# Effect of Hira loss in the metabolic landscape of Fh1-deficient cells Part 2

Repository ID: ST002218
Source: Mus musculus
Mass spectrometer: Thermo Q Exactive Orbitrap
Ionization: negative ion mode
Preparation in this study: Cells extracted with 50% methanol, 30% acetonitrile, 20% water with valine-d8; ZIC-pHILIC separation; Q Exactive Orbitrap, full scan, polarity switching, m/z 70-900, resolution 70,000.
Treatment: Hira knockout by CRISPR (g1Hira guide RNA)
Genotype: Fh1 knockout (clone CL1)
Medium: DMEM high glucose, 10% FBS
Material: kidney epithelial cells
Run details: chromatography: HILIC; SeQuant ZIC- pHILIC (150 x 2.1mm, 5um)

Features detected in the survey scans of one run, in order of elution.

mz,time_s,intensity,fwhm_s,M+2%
369.128,185,1.2e5,20,-
204.088,185,9.8e4,11,-
363.141,187,1.5e5,9,-
155.002,187,9.6e4,9,-
144.030,188,2.5e5,14,-
249.063,188,1.0e5,11,-
355.098,188,9.6e4,28,-
130.051,189,8.9e5,9,-
347.146,189,4.9e5,20,-
110.976,189,3.8e5,9,-
244.171,189,1.1e5,15,-
180.034,189,1.0e5,18,-
94.981,190,9.4e5,9,-
180.042,190,1.2e5,10,-
409.183,192,1.5e5,11,-
196.073,193,2.1e5,11,-
144.067,194,2.1e5,15,-
148.007,194,1.8e5,10,-
138.020,195,8.9e5,50,-
169.062,195,9.1e4,14,-
146.046,197,6.4e5,14,-
203.104,197,2.2e5,16,-
216.088,198,2.6e5,19,-
219.186,198,1.3e5,54,-
373.199,198,1.2e5,14,-
88.049,198,9.4e4,48,-
112.052,199,7.0e5,44,-
129.039,199,6.8e5,15,-
230.101,199,1.6e5,14,-
244.130,199,1.1e5,21,-
94.030,199,1.1e5,11,-
419.208,199,9.5e4,16,-
216.051,199,9.1e4,13,-
337.162,200,7.7e5,14,-
89.022,200,2.4e5,14,-
142.051,200,1.9e5,20,-
378.225,200,1.4e5,14,-
288.045,200,9.3e4,14,-
290.044,202,1.2e5,15,-
250.037,202,1.2e5,34,-
